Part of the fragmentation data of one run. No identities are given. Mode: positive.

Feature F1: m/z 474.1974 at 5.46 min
87.0441 / 61
89.0598 / 100
361.1279 / 93
379.1385 / 99
393.1541 / 64
407.1302 / 78
421.1440 / 80
425.1454 / 66
439.1588 / 80
447.3463 / 64

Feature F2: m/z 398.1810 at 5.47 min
303.1224 / 36
317.1385 / 51
331.1175 / 27
335.1491 / 48
345.1329 / 44
345.1701 / 29
349.1281 / 30
363.1439 / 100
363.1817 / 36
381.1539 / 66

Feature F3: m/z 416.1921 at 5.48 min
87.0442 / 25
89.0598 / 73
131.0704 / 15
133.0860 / 100
239.1488 / 23
269.1593 / 19
303.1233 / 15
349.1297 / 14
363.1447 / 14
381.1559 / 20

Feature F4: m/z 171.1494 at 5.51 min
83.0856 / 12
89.0709 / 78
171.1490 / 100

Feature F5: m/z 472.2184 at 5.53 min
313.1438 / 70
359.1498 / 82
373.1668 / 72
377.1198 / 77
387.1465 / 81
391.1829 / 77
405.1616 / 78
419.1730 / 100
437.1396 / 77
437.1826 / 87

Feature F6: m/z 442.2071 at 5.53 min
301.1431 / 54
329.1390 / 63
343.1543 / 52
347.1118 / 59
347.1501 / 52
361.1655 / 67
375.1465 / 58
389.1612 / 76
407.1314 / 68
407.1714 / 100

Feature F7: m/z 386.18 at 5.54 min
245.1170 / 32
273.1103 / 41
291.1205 / 48
305.1360 / 56
319.1154 / 35
323.1468 / 45
333.1309 / 48
337.1259 / 44
351.1414 / 100
369.1519 / 52

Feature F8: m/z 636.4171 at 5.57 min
81.0701 / 7
87.0442 / 15
89.0598 / 100
99.0806 / 16
113.0960 / 4
133.0860 / 94
143.1068 / 10
177.1123 / 20
231.1591 / 11
619.3890 / 7

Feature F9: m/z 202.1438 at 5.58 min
83.0857 / 11
97.1012 / 34
107.0856 / 29
124.1121 / 9
125.0961 / 52
135.0804 / 26
142.1227 / 13
152.1071 / 8
153.0911 / 21
170.1176 / 100

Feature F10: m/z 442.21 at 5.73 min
287.1281 / 47
301.1435 / 44
329.1386 / 61
347.1494 / 57
361.1654 / 73
375.1451 / 69
389.1602 / 79
393.1606 / 51
407.1315 / 56
407.1758 / 100

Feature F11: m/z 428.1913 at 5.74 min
287.1275 / 38
315.1224 / 44
333.1331 / 58
347.1491 / 60
361.1283 / 49
365.1597 / 47
375.1432 / 53
379.1395 / 48
393.1536 / 100
411.1654 / 47

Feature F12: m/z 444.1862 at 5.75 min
317.1387 / 56
331.1175 / 78
331.1548 / 57
349.1288 / 87
363.1443 / 73
377.1200 / 66
381.1547 / 65
391.1313 / 59
395.1291 / 64
409.1431 / 100

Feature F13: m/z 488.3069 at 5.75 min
81.0701 / 9
87.0442 / 10
89.0598 / 56
99.0805 / 33
117.0547 / 100
133.0860 / 45
143.1068 / 15
177.1122 / 10
239.1490 / 8
471.2802 / 16

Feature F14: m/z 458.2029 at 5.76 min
87.0442 / 86
99.0442 / 64
317.1386 / 62
345.1335 / 68
363.1446 / 69
377.1595 / 64
391.1389 / 77
405.1517 / 84
409.1489 / 63
423.1668 / 100

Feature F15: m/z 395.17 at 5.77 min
145.1016 / 43
257.1174 / 47
271.1331 / 66
299.1282 / 54
317.1392 / 54
331.1577 / 53
359.1490 / 54
363.1491 / 47
377.1613 / 72
395.1707 / 100

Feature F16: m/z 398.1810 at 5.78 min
303.1223 / 43
317.1382 / 59
317.1750 / 51
335.1490 / 49
345.1329 / 37
345.1703 / 45
349.1288 / 39
363.1439 / 100
363.1813 / 45
381.1532 / 70

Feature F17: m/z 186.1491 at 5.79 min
91.0543 / 22
93.0700 / 23
95.0856 / 74
109.1013 / 80
119.0857 / 52
134.0966 / 15
136.1122 / 9
137.0963 / 96
154.1228 / 34
186.1490 / 100

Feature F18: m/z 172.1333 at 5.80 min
81.0701 / 5
83.0857 / 5
89.0710 / 4
91.0543 / 4
95.0856 / 7
109.1013 / 100
111.0805 / 4
119.0856 / 7
137.0961 / 6
155.1068 / 13

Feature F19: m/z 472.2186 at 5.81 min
257.1176 / 48
299.1274 / 45
341.1392 / 47
359.1498 / 80
377.1167 / 47
377.1651 / 62
391.1317 / 45
405.1603 / 54
419.1724 / 80
437.1888 / 100

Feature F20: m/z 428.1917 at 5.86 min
287.1283 / 47
315.1224 / 44
333.1338 / 62
347.1491 / 60
361.1281 / 60
365.1599 / 49
375.1437 / 50
379.1391 / 52
393.1541 / 100
411.1658 / 44

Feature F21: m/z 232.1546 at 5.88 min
95.0856 / 6
97.0650 / 16
101.0963 / 16
112.1123 / 9
113.0962 / 8
129.0911 / 100
155.1069 / 52
157.0862 / 26
172.0595 / 8
215.1283 / 28

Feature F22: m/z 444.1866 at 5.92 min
303.1222 / 55
317.1389 / 56
331.1174 / 73
349.1284 / 100
363.1439 / 61
377.1229 / 72
391.1818 / 59
395.1299 / 77
409.1411 / 84
409.1882 / 54

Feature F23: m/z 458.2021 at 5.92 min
89.0598 / 92
133.0861 / 96
317.1382 / 62
345.1333 / 90
363.1442 / 76
377.1614 / 72
391.1378 / 87
405.1510 / 83
409.1495 / 69
423.1629 / 100

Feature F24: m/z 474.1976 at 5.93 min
319.1173 / 65
329.1014 / 64
361.1250 / 73
379.1368 / 100
389.1642 / 77
393.1541 / 64
407.1269 / 92
425.1382 / 88
439.1514 / 77
447.3473 / 66

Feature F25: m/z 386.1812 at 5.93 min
273.1122 / 40
291.1228 / 52
305.1382 / 53
319.1176 / 42
323.1491 / 50
333.1329 / 44
333.1699 / 37
337.1280 / 49
351.1439 / 100
369.1539 / 51

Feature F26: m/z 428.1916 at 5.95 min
89.0598 / 15
101.0598 / 50
117.0547 / 100
133.0860 / 8
161.0812 / 12
333.1328 / 6
347.1485 / 5
361.1278 / 5
379.1385 / 6
393.1517 / 9

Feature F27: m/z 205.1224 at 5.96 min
119.0857 / 1
131.0857 / 1
135.1168 / 2
144.0935 / 1
145.1013 / 4
159.1169 / 6
163.1119 / 3
177.1274 / 2
187.1119 / 10
205.1225 / 100

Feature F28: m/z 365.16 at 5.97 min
99.0442 / 68
227.1071 / 39
241.1225 / 39
259.1322 / 38
287.1279 / 45
301.1437 / 43
319.1545 / 38
333.1403 / 44
347.1496 / 63
365.1600 / 100

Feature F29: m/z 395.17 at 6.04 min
229.1220 / 32
257.1174 / 39
271.1332 / 51
285.1484 / 30
299.1279 / 48
313.1440 / 36
317.1388 / 42
363.1491 / 49
377.1588 / 42
395.1708 / 100

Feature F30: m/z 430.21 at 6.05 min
275.1278 / 57
303.1225 / 64
317.1385 / 65
335.1123 / 51
335.1491 / 75
345.1334 / 51
363.1440 / 81
377.1592 / 63
381.1577 / 69
395.1741 / 100

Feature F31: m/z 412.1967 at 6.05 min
271.1327 / 35
299.1273 / 33
317.1383 / 47
331.1538 / 49
345.1336 / 41
349.1653 / 42
359.1488 / 50
363.1443 / 40
377.1594 / 100
395.1718 / 73

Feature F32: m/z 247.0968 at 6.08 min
113.0598 / 100
121.0285 / 25
135.0805 / 72
159.0807 / 55
187.0755 / 74
188.0833 / 37
215.0705 / 39
219.1017 / 14
233.0809 / 17
247.0964 / 59

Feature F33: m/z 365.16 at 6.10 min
99.0442 / 67
117.0548 / 69
171.1171 / 32
241.1228 / 37
259.1324 / 31
287.1286 / 38
301.1445 / 34
333.1406 / 37
347.1498 / 41
365.1598 / 100

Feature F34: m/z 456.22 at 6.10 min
343.1550 / 70
361.1260 / 61
375.1422 / 56
389.1157 / 53
389.1643 / 60
403.1790 / 71
407.1245 / 60
421.1395 / 100
421.1988 / 59
439.1502 / 54

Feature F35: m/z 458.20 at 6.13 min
317.1385 / 52
331.1177 / 55
345.1334 / 67
363.1443 / 94
377.1610 / 64
391.1361 / 95
395.1713 / 50
405.1471 / 63
409.1473 / 90
423.1627 / 100

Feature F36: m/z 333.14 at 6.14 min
240.0892 / 13
241.0977 / 10
255.1135 / 37
259.1088 / 12
273.1236 / 81
283.1076 / 30
288.1230 / 11
301.1181 / 100
315.1595 / 18
333.1424 / 39

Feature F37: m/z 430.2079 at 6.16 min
99.0441 / 65
303.1225 / 67
317.1386 / 85
335.1123 / 58
335.1491 / 77
345.1334 / 63
349.1654 / 61
363.1445 / 90
381.1582 / 77
395.1747 / 100

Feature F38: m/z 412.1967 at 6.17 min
271.1330 / 35
299.1278 / 39
317.1385 / 51
331.1538 / 51
345.1334 / 38
349.1649 / 44
359.1487 / 45
363.1440 / 46
377.1596 / 100
395.1722 / 73

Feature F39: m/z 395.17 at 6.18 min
211.1124 / 26
257.1176 / 31
271.1331 / 28
299.1278 / 31
317.1388 / 31
345.1339 / 30
359.1493 / 31
363.1498 / 30
377.1594 / 44
395.1710 / 100

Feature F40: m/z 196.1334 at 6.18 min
105.0699 / 3
107.0853 / 2
122.0967 / 2
136.0758 / 13
150.0914 / 11
150.1277 / 3
164.0707 / 19
164.1071 / 5
178.1228 / 100
196.1333 / 82

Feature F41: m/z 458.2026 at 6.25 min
215.1070 / 54
285.1123 / 57
317.1386 / 56
331.1175 / 66
345.1333 / 81
363.1440 / 88
377.1612 / 68
391.1369 / 91
409.1481 / 99
423.1617 / 100

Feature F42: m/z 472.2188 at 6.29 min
275.1010 / 68
331.1541 / 74
359.1495 / 86
377.1621 / 89
387.1416 / 69
391.1801 / 68
405.1565 / 88
419.1670 / 79
423.1703 / 84
437.1868 / 100

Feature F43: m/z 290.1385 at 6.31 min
133.0284 / 10
135.0441 / 9
183.1169 / 10
209.0964 / 100
211.1119 / 24
227.1070 / 30
255.1015 / 45
258.1124 / 7
273.1120 / 94
290.1393 / 8

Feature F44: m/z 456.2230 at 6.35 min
99.0441 / 70
315.1223 / 58
329.1383 / 56
343.1548 / 62
361.1276 / 58
361.1654 / 56
389.1645 / 54
403.1772 / 84
407.1257 / 60
421.1924 / 100

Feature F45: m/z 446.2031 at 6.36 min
245.1178 / 55
273.1121 / 55
291.1233 / 60
319.1175 / 63
333.1326 / 73
347.1131 / 54
351.1441 / 100
379.1363 / 98
397.1480 / 80
411.1631 / 92

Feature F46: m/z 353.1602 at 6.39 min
187.1119 / 58
215.1072 / 55
229.1224 / 73
247.1327 / 67
257.1176 / 52
275.1281 / 100
293.1395 / 62
321.1364 / 47
335.1495 / 53
353.1590 / 72

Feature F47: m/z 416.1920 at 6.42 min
275.1279 / 57
289.1071 / 61
303.1223 / 80
307.1177 / 52
321.1331 / 97
335.1490 / 66
349.1281 / 86
349.1657 / 56
367.1386 / 100
381.1524 / 82

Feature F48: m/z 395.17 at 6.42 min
257.1176 / 35
271.1334 / 41
289.1443 / 38
299.1285 / 40
317.1389 / 42
331.1585 / 35
345.1336 / 33
363.1485 / 38
377.1572 / 55
395.1696 / 100

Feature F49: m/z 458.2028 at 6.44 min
285.1121 / 65
299.1273 / 61
303.1225 / 70
317.1387 / 60
331.1177 / 70
345.1334 / 76
363.1441 / 99
391.1340 / 88
409.1473 / 85
423.1609 / 100

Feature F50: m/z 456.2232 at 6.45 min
301.1432 / 60
329.1387 / 63
343.1545 / 82
361.1653 / 78
375.1813 / 73
389.1637 / 79
403.1758 / 64
407.1241 / 66
407.1805 / 61
421.1943 / 100

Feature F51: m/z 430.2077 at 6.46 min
275.1280 / 59
303.1226 / 47
317.1386 / 60
335.1490 / 84
345.1334 / 49
349.1648 / 48
363.1445 / 87
377.1595 / 56
381.1571 / 74
395.1708 / 100

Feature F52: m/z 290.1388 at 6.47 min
133.0285 / 8
135.0442 / 8
183.1172 / 14
209.0965 / 100
211.1121 / 31
227.1071 / 34
237.0914 / 4
255.1017 / 51
273.1122 / 75
290.1394 / 7

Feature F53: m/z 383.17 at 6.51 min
227.1073 / 88
231.1011 / 74
245.1178 / 100
259.1323 / 80
273.1141 / 78
287.1279 / 97
305.1378 / 80
333.1336 / 85
365.1596 / 86
383.1670 / 73

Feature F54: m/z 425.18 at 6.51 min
227.1074 / 54
241.1228 / 61
255.1029 / 49
269.1178 / 53
287.1276 / 61
301.1436 / 63
329.1383 / 57
347.1496 / 58
393.1565 / 51
425.1843 / 100

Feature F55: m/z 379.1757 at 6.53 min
241.1204 / 36
255.1116 / 38
255.1386 / 35
283.1337 / 37
287.1328 / 37
301.1437 / 47
315.1304 / 74
347.1551 / 50
361.1658 / 48
379.1748 / 100

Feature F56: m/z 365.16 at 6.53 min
157.1011 / 31
199.1121 / 30
227.1073 / 34
241.1225 / 35
245.1164 / 30
259.1324 / 31
287.1277 / 41
305.1390 / 30
347.1494 / 53
365.1587 / 100

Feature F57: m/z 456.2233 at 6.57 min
283.1332 / 61
343.1546 / 96
347.1497 / 62
361.1680 / 75
375.1845 / 64
389.1636 / 83
403.1769 / 74
407.1327 / 62
407.1795 / 71
421.1912 / 100

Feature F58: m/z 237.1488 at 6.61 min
109.0650 / 4
121.0649 / 5
135.0806 / 5
137.0599 / 5
159.1171 / 23
163.0756 / 8
177.1271 / 8
181.0861 / 13
219.1383 / 9
237.1486 / 100

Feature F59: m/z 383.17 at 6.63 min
99.0440 / 73
161.0959 / 73
171.1169 / 71
227.1069 / 83
245.1172 / 83
259.1326 / 100
287.1274 / 84
305.1386 / 85
333.1332 / 86
383.1658 / 81

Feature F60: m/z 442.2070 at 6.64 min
315.1225 / 54
329.1384 / 73
347.1494 / 89
361.1651 / 61
365.1613 / 53
375.1444 / 89
389.1552 / 55
393.1557 / 81
407.1690 / 100
425.1841 / 64

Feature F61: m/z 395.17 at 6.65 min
135.0805 / 39
229.1226 / 37
257.1175 / 48
271.1332 / 52
299.1272 / 51
317.1384 / 71
345.0522 / 92
363.1441 / 40
377.1553 / 42
395.1692 / 100

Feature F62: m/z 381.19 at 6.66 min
171.1170 / 65
215.1071 / 66
243.1020 / 67
257.1176 / 71
285.1486 / 80
303.1227 / 68
303.1595 / 78
317.1755 / 72
363.1830 / 72
381.1907 / 100

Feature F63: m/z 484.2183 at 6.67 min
329.1388 / 48
343.1545 / 50
357.1331 / 61
371.1486 / 79
389.1596 / 89
399.1418 / 46
417.1478 / 66
431.1616 / 45
435.1658 / 77
449.1776 / 100

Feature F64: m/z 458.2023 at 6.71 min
117.0548 / 79
295.1304 / 88
303.1226 / 77
331.1169 / 62
345.1331 / 70
363.1427 / 76
377.1599 / 64
391.1342 / 100
409.1449 / 93
423.1586 / 79

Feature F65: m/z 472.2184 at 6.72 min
299.1282 / 77
317.1389 / 56
327.1228 / 54
345.1333 / 71
359.1491 / 92
377.1600 / 95
391.1797 / 57
405.1554 / 100
423.1660 / 86
437.1810 / 98

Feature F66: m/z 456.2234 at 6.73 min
301.1438 / 54
329.1384 / 68
343.1546 / 80
361.1675 / 65
375.1839 / 64
389.1642 / 71
403.1744 / 82
407.1789 / 60
421.1902 / 100
447.3485 / 53

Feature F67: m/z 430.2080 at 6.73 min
257.1173 / 47
303.1229 / 63
317.1386 / 76
321.1335 / 52
335.1490 / 88
349.1645 / 55
363.1444 / 100
377.1584 / 54
381.1569 / 80
395.1707 / 88

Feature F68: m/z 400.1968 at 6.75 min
273.1122 / 44
287.1278 / 72
305.1384 / 83
319.1543 / 57
323.1493 / 44
333.1332 / 71
337.1647 / 51
351.1443 / 100
365.1595 / 99
383.1714 / 51

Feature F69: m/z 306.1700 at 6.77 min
93.0700 / 9
149.0599 / 17
151.0756 / 17
197.1327 / 9
215.1434 / 15
225.1279 / 16
227.1434 / 7
243.1382 / 27
271.1330 / 100
289.1435 / 77

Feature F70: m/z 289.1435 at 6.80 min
93.0700 / 34
149.0600 / 42
151.0756 / 38
197.1326 / 27
215.1437 / 33
225.1278 / 40
243.1383 / 62
271.1332 / 78
271.1692 / 26
289.1436 / 100

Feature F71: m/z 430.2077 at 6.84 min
257.1181 / 56
303.1225 / 66
317.1386 / 71
321.1334 / 54
335.1491 / 90
363.1434 / 77
363.1817 / 56
377.1595 / 47
381.1549 / 100
395.1696 / 73

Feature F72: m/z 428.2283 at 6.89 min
315.1589 / 70
333.1328 / 95
361.1275 / 77
361.1655 / 73
365.1590 / 74
375.1809 / 80
379.1346 / 94
379.1819 / 68
393.1473 / 100
393.1992 / 85

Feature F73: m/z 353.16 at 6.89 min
129.0185 / 17
173.0967 / 13
187.1119 / 12
215.1072 / 14
229.1224 / 16
233.1181 / 11
257.1179 / 13
275.1281 / 15
335.1488 / 11
353.1575 / 100

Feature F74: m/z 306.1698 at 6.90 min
93.0700 / 20
149.0599 / 7
151.0755 / 23
197.1329 / 8
215.1434 / 14
225.1281 / 15
243.1381 / 24
271.1329 / 76
289.1434 / 100
306.1733 / 8

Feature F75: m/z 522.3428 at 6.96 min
81.0700 / 4
93.0701 / 5
95.0857 / 4
110.0966 / 45
416.3180 / 7
434.3270 / 16
486.3228 / 4
487.1947 / 4
504.3324 / 19
522.3425 / 100

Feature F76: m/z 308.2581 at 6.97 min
87.0442 / 15
98.0601 / 16
104.0707 / 63
116.0707 / 44
170.1177 / 46
172.1333 / 44
184.1334 / 21
238.1803 / 36
240.1960 / 93
308.2585 / 100

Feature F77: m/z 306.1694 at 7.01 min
93.0699 / 9
149.0597 / 13
151.0753 / 12
197.1324 / 15
215.1433 / 13
225.1275 / 25
227.1430 / 13
243.1379 / 33
271.1327 / 100
289.1432 / 69

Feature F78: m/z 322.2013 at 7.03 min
115.0755 / 4
121.0649 / 16
124.0758 / 9
138.0915 / 5
220.1335 / 7
286.1802 / 4
304.1586 / 3
304.1906 / 27
305.1373 / 3
322.2013 / 100

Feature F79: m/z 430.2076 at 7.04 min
261.1125 / 52
275.1277 / 55
303.1224 / 71
317.1386 / 83
321.1332 / 61
335.1487 / 84
363.1442 / 92
377.1568 / 60
381.1546 / 100
395.1712 / 84

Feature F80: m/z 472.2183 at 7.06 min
99.0441 / 85
285.1135 / 59
299.1276 / 79
331.1544 / 61
345.1333 / 74
359.1485 / 69
377.1594 / 83
405.1526 / 100
423.1638 / 69
437.1768 / 82

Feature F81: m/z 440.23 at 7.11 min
327.1589 / 69
345.1332 / 63
345.1702 / 78
359.1865 / 50
373.1682 / 61
387.1801 / 65
391.1306 / 55
405.1522 / 56
405.1961 / 100
423.2022 / 58

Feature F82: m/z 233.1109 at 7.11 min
83.0857 / 3
131.0855 / 1
145.1011 / 1
151.0326 / 63
159.0808 / 1
159.1168 / 2
173.0961 / 2
173.1325 / 1
187.1113 / 1
233.1109 / 100

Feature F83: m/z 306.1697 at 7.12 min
93.0699 / 13
147.0441 / 7
151.0754 / 11
197.1325 / 9
207.1170 / 8
215.1433 / 8
225.1276 / 36
243.1380 / 27
271.1328 / 34
289.1431 / 100

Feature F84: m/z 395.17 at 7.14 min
211.1118 / 39
215.1071 / 48
229.1218 / 37
257.1173 / 46
271.1331 / 48
299.1638 / 43
317.1414 / 42
317.1690 / 38
377.1546 / 40
395.1677 / 100

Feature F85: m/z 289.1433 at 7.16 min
81.0701 / 31
93.0699 / 56
105.0699 / 33
193.1588 / 84
221.1538 / 100
225.1276 / 77
239.1643 / 33
243.1379 / 63
271.1329 / 30
289.1431 / 65

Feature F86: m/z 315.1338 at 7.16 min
136.0759 / 2
148.0396 / 3
210.0914 / 7
212.1107 / 5
227.1186 / 17
238.0865 / 5
240.0889 / 8
241.0974 / 19
255.1129 / 100
283.1076 / 57

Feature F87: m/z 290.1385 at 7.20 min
133.0285 / 18
135.0441 / 7
138.1278 / 7
193.1011 / 2
194.0728 / 2
209.0963 / 100
227.1069 / 32
255.1015 / 11
273.1121 / 61
290.1387 / 5

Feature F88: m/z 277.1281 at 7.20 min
101.0234 / 12
111.0076 / 4
119.0340 / 12
129.0183 / 100
139.0028 / 5
143.0340 / 81
157.0134 / 4
171.0289 / 4
185.0810 / 53
217.1069 / 4

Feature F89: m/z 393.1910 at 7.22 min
121.0648 / 53
171.1170 / 54
227.1061 / 42
241.1232 / 51
255.1380 / 46
269.1528 / 51
297.1486 / 51
315.1591 / 60
375.1805 / 61
393.1924 / 100

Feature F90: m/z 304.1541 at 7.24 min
147.0441 / 22
149.0598 / 14
197.1325 / 12
208.0883 / 5
223.1120 / 100
225.1275 / 42
241.1224 / 29
269.1171 / 57
287.1275 / 85
304.1538 / 4

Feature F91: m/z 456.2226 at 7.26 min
99.0441 / 86
199.1122 / 87
227.1076 / 60
269.1170 / 66
287.1278 / 67
329.1382 / 93
361.1647 / 68
389.1597 / 100
407.1732 / 86
421.1849 / 74

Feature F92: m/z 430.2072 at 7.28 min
229.1218 / 49
257.1174 / 44
275.1279 / 45
303.1227 / 61
317.1382 / 49
321.1336 / 46
335.1487 / 55
363.1436 / 74
381.1545 / 100
395.1667 / 60

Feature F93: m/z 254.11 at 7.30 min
162.0302 / 4
180.0404 / 37
208.0718 / 100
213.1307 / 2
219.1387 / 1
226.0824 / 2
239.1666 / 2

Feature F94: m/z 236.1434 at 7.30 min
119.0493 / 1
159.0653 / 10
176.1053 / 1
204.1029 / 1
221.1205 / 1
236.1438 / 100

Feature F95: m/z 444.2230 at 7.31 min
289.1432 / 55
299.1269 / 52
317.1391 / 68
331.1538 / 61
349.1650 / 86
359.1493 / 59
377.1599 / 100
391.1730 / 48
395.1736 / 78
409.1906 / 67

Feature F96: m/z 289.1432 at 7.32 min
93.0699 / 50
105.0699 / 35
147.0441 / 21
197.1327 / 46
207.1171 / 39
215.1433 / 28
225.1276 / 100
243.1380 / 65
271.1328 / 41
289.1433 / 43

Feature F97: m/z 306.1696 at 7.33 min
93.0699 / 13
105.0699 / 11
197.1324 / 22
207.1169 / 16
219.1745 / 96
225.1274 / 56
243.1379 / 35
271.1327 / 82
289.1431 / 100
306.1693 / 10

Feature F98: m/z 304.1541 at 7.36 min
147.0441 / 20
149.0597 / 13
197.1324 / 18
208.0882 / 5
223.1119 / 100
225.1275 / 51
241.1223 / 33
269.1170 / 69
287.1274 / 63
304.1540 / 6

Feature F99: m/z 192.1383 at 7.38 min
91.0542 / 3
100.0757 / 17
119.0492 / 75
192.1383 / 100

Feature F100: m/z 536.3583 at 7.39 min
93.0700 / 5
109.0648 / 5
110.0965 / 52
246.2217 / 8
430.3311 / 7
448.3430 / 13
500.3364 / 3
501.2060 / 4
518.3492 / 14
536.3590 / 100

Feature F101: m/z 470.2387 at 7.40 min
297.1481 / 57
343.1548 / 62
357.1701 / 70
375.1400 / 61
375.1840 / 62
389.2006 / 52
403.1797 / 79
417.1916 / 56
421.1399 / 73
435.2079 / 100

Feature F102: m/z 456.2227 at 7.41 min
99.0441 / 75
283.1328 / 56
329.1384 / 54
343.1539 / 70
361.1650 / 76
375.1828 / 53
379.1776 / 49
389.1588 / 100
407.1736 / 73
421.1855 / 83

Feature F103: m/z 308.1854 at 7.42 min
93.0700 / 9
151.0755 / 11
153.0912 / 29
157.1225 / 7
217.1591 / 9
227.1434 / 12
245.1538 / 32
273.1486 / 41
291.1591 / 100
308.1880 / 6

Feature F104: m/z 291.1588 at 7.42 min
93.0700 / 47
115.0755 / 41
151.0755 / 48
153.0911 / 77
157.1223 / 56
171.0806 / 39
227.1431 / 38
245.1538 / 89
273.1486 / 64
291.1588 / 100

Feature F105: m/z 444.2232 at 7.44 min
289.1434 / 47
299.1274 / 48
303.1222 / 46
317.1381 / 71
331.1538 / 53
335.1491 / 52
349.1650 / 65
377.1602 / 100
395.1748 / 80
409.1907 / 53

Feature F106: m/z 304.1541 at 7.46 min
147.0440 / 62
149.0597 / 14
173.0597 / 5
197.1324 / 6
208.0882 / 5
223.1119 / 79
225.1275 / 5
241.1223 / 44
269.1170 / 42
287.1274 / 100

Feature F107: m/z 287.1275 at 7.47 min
147.0441 / 99
149.0598 / 22
173.0598 / 10
197.1326 / 6
208.0884 / 14
223.1120 / 100
227.1072 / 6
241.1223 / 38
269.1171 / 23
287.1277 / 29

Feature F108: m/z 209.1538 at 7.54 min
93.0699 / 21
107.0856 / 17
121.0649 / 9
121.1012 / 18
149.0962 / 22
149.1326 / 21
165.0912 / 9
180.1147 / 9
181.1588 / 17
209.1537 / 100

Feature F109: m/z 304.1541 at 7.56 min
147.0441 / 32
149.0598 / 19
175.0156 / 24
197.1326 / 16
223.1122 / 100
225.1275 / 35
231.0781 / 18
241.1224 / 43
269.1170 / 69
287.1272 / 78

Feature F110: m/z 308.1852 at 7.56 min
93.0699 / 12
151.0755 / 17
153.0910 / 39
171.0804 / 10
217.1589 / 12
227.1432 / 40
245.1537 / 44
273.1484 / 100
291.1588 / 100
308.1842 / 13

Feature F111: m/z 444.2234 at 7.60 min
289.1436 / 58
299.1274 / 57
317.1384 / 86
331.1542 / 68
335.1494 / 64
345.1332 / 56
349.1648 / 73
377.1602 / 71
395.1736 / 100
409.1876 / 71

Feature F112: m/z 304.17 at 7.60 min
147.0441 / 64
149.0598 / 12
175.0156 / 14
197.1325 / 13
208.0883 / 7
223.1119 / 100
231.0782 / 12
241.1224 / 49
269.1171 / 78
287.1275 / 86

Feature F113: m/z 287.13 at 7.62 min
147.0442 / 81
149.0599 / 16
175.0156 / 100
197.1324 / 9
208.0884 / 16
223.1121 / 97
231.0784 / 23
241.1225 / 34
269.1170 / 22
287.1277 / 17

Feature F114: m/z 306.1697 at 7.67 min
93.0699 / 19
105.0699 / 9
147.0442 / 7
151.0755 / 29
197.1327 / 7
207.1174 / 9
225.1279 / 31
243.1380 / 33
271.1328 / 24
289.1432 / 100

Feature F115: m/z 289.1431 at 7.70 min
93.0700 / 86
105.0700 / 32
107.0856 / 25
147.0441 / 24
151.0755 / 71
197.1326 / 25
207.1171 / 30
225.1277 / 77
243.1381 / 61
289.1436 / 100

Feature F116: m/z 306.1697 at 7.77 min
93.0699 / 21
105.0699 / 8
147.0441 / 7
151.0754 / 35
197.1324 / 9
207.1169 / 9
225.1275 / 29
243.1379 / 50
271.1327 / 24
289.1432 / 100

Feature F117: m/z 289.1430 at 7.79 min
93.0699 / 100
105.0700 / 37
107.0856 / 32
151.0754 / 86
197.1325 / 30
207.1170 / 33
225.1276 / 78
243.1380 / 65
271.1330 / 27
289.1436 / 56

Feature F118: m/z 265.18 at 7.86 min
131.0855 / 11
135.0804 / 26
145.1012 / 16
159.1167 / 13
187.1118 / 11
191.1429 / 23
205.1225 / 12
233.1534 / 26
247.1327 / 15
265.1784 / 100

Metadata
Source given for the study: environmental samples
Mass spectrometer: Q Exactive
Preparation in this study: Water samples extracted by solid-phase extraction (PPL), analyzed by LC-MS/MS on a Q Exactive, positive-mode data-dependent acquisition.
Study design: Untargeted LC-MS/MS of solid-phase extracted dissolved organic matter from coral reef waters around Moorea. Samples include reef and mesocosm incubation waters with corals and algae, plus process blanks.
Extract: solid-phase extraction (PPL)
Material: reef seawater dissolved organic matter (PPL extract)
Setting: coral reef, Moorea
Dataset: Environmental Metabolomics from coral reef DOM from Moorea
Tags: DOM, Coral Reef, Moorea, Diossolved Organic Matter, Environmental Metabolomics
